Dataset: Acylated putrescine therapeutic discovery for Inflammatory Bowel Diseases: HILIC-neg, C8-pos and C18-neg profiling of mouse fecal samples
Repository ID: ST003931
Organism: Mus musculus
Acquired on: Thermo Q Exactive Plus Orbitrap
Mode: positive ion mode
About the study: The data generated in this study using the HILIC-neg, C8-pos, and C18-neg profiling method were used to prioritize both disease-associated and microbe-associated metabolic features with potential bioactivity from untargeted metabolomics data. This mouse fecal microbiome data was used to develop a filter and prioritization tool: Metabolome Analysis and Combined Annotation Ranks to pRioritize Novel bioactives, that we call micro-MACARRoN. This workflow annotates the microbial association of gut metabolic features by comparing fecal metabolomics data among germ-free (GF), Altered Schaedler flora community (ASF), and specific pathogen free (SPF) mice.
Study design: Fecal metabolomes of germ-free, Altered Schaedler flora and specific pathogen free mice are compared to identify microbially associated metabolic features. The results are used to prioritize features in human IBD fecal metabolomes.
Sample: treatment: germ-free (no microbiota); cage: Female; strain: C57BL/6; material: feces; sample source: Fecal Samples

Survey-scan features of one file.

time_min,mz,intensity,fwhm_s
8.10,857.624,2.5e5,9
8.10,578.184,7.5e5,10
8.11,578.434,5.8e5,8
8.11,444.420,1.3e6,5
8.11,427.393,1.3e6,5
8.11,765.234,8.4e5,8
8.11,636.720,6.1e5,9
8.12,409.383,1.3e6,5
8.12,842.949,3.8e5,7
8.12,665.582,3.1e5,5
8.12,647.727,5.3e5,9
8.12,636.971,4.9e5,9
8.12,857.959,2.3e5,7
8.12,722.553,2.2e5,4
8.12,637.222,2.8e5,7
8.13,700.571,3.4e5,4
8.13,567.679,2.8e5,9
8.13,963.601,1.3e6,4
8.13,625.714,7.7e5,8
8.13,566.926,6.4e5,8
8.13,765.569,3.9e5,7
8.13,734.629,2.7e5,4
8.14,749.890,9.5e5,9
8.14,764.566,8.2e5,7
8.14,433.404,5.3e5,3
8.14,412.415,4.3e5,4
8.14,636.470,4.2e5,9
8.14,699.592,3.2e5,4
8.14,842.614,2.9e5,6
8.14,279.232,2.5e5,5
8.14,617.513,2.2e5,4
8.14,750.559,8.3e5,9
8.14,577.933,6.7e5,8
8.14,524.504,4.6e5,3
8.14,692.522,3.6e5,3
8.14,827.939,3.3e5,8
8.15,740.564,1.0e6,4
8.15,479.408,4.3e5,3
8.15,457.425,3.5e5,3
8.15,567.177,7.7e5,9
8.15,474.452,5.7e5,3
8.15,554.514,5.2e5,3
8.15,483.397,3.4e5,3
8.15,399.398,2.7e5,3
8.16,750.224,1.2e6,9
8.16,742.538,1.0e6,4
8.16,695.257,2.6e5,5
8.16,684.250,2.5e5,7
8.16,455.409,2.9e5,4
8.16,437.375,1.3e6,5
8.16,560.504,1.2e6,4
8.16,536.504,6.7e5,4
8.16,625.463,5.8e5,8
8.16,828.273,4.3e5,8
8.16,813.264,4.3e5,8
8.16,432.420,4.2e5,4
8.16,615.209,3.6e5,6
8.16,626.215,3.5e5,8
8.16,814.267,2.2e5,7
8.17,735.215,1.1e6,8
8.17,614.958,6.3e5,8
8.17,673.244,3.6e5,8
8.18,672.993,2.9e5,7
8.18,614.456,6.0e5,10
8.18,555.920,5.7e5,8
8.19,614.707,8.9e5,8
8.19,799.257,5.1e5,8
8.19,813.932,4.8e5,7
8.19,736.218,4.7e5,9
8.19,438.378,4.2e5,4
8.19,556.672,2.4e5,7
8.19,735.883,9.0e5,9
8.19,544.913,6.8e5,9
8.19,604.202,3.5e5,9
8.20,798.922,7.1e5,9
8.20,603.450,6.3e5,7
8.20,862.296,2.4e5,7
8.20,664.623,2.6e5,5
8.21,603.700,9.4e5,8
8.21,430.378,9.0e5,5
8.21,490.425,8.6e5,6
8.21,694.634,6.9e5,5
8.21,762.608,6.8e5,3
8.21,556.171,6.7e5,7
8.21,556.422,4.3e5,8
8.21,510.398,2.9e5,3
8.21,1071.793,2.7e5,8
8.21,786.570,2.5e5,3
8.21,545.164,8.1e5,10
8.21,798.588,5.6e5,9
8.21,238.067,4.6e5,55
8.21,473.399,3.2e5,6
8.22,545.415,6.5e5,7
8.22,651.231,5.4e5,8
8.22,661.986,3.3e5,6
8.22,862.630,2.4e5,7
8.22,431.383,2.4e5,4
8.23,784.247,8.8e5,9
8.23,662.237,4.3e5,9
8.23,545.666,2.8e5,7
8.23,562.519,6.3e5,4
8.23,584.501,5.2e5,4
8.23,650.980,4.5e5,7
8.24,592.694,8.1e5,9
8.24,783.913,6.3e5,9
8.24,1072.294,3.0e5,9
8.24,592.443,6.6e5,7
8.24,651.732,2.6e5,8
8.24,488.410,2.4e5,4
8.25,640.726,3.0e5,7
8.25,725.555,9.4e5,4
8.25,651.481,4.2e5,8
8.25,847.955,2.8e5,8
8.26,639.973,5.0e5,7
8.26,568.566,4.3e5,4
8.26,780.553,1.1e6,6
8.26,769.237,7.5e5,9
8.26,640.224,7.1e5,7
8.26,847.286,2.9e5,6
8.27,581.688,8.9e5,8
8.27,582.545,3.2e5,4
8.28,852.559,1.1e6,5
8.28,575.503,9.3e5,5
8.28,630.509,7.7e5,4
8.28,635.465,6.6e5,4
8.28,581.938,5.6e5,9
8.28,835.533,4.4e5,5
8.28,547.399,4.0e5,4
8.28,702.587,2.8e5,4
8.28,569.382,2.3e5,4
8.29,744.553,1.2e6,4
8.29,570.430,5.9e5,8
8.29,857.515,4.7e5,4
8.29,755.566,3.8e5,10
8.29,832.611,3.4e5,8
8.29,640.475,4.7e5,9
8.29,724.569,4.1e5,3
8.29,687.754,2.4e5,7
8.29,687.503,2.2e5,7
8.29,629.218,7.6e5,7
8.29,629.469,7.0e5,7
8.29,628.967,5.2e5,7
8.30,754.562,8.4e5,9
8.30,830.569,2.2e5,6
8.30,832.945,4.6e5,8
8.31,939.601,1.1e6,4
8.31,934.646,8.9e5,4
8.31,768.554,4.6e5,4
8.31,629.719,3.5e5,7
8.31,607.391,2.9e5,3
8.31,676.998,2.7e5,7
8.31,536.504,4.0e5,4
8.32,570.681,6.9e5,9
8.32,755.231,7.5e5,8
8.33,581.436,1.1e6,9
8.33,618.211,8.0e5,9
8.33,617.960,5.8e5,9
8.33,551.422,1.0e6,7
8.33,740.890,6.2e5,8
8.33,817.935,3.8e5,9
8.33,740.521,5.2e5,2
8.33,549.409,2.7e5,4
8.34,665.741,5.0e5,6
8.34,582.439,4.1e5,5
8.34,676.748,3.1e5,8
8.34,676.497,2.5e5,6
8.34,618.462,6.2e5,8
8.34,606.954,6.2e5,8
8.34,718.538,2.8e5,5
8.35,607.205,7.9e5,8
8.35,444.380,3.9e5,15
8.35,872.539,2.7e5,3
8.35,559.675,9.7e5,9
8.35,559.424,7.6e5,9
8.35,803.260,4.9e5,8
8.35,618.713,3.4e5,7
8.36,807.572,8.6e5,4
8.36,665.490,3.6e5,6
8.36,741.225,3.0e5,9
8.36,633.506,2.4e5,3
8.36,666.243,2.3e5,5
8.37,804.263,2.6e5,8
8.37,654.985,4.5e5,8
8.37,654.735,5.9e5,9
8.37,803.929,5.2e5,7
8.37,556.472,3.1e5,5
8.37,808.572,2.4e5,4
8.38,781.573,8.1e5,4
8.38,788.585,5.9e5,9
8.38,665.992,3.8e5,8
8.38,564.536,3.5e5,3
8.38,560.176,3.2e5,10
8.38,754.534,3.2e5,5
8.38,586.519,2.8e5,3
8.38,789.588,3.7e5,8
8.39,595.947,6.7e5,7
8.39,723.519,5.5e5,4
8.39,852.292,3.8e5,8
8.39,596.699,3.7e5,8
8.41,596.198,8.2e5,7
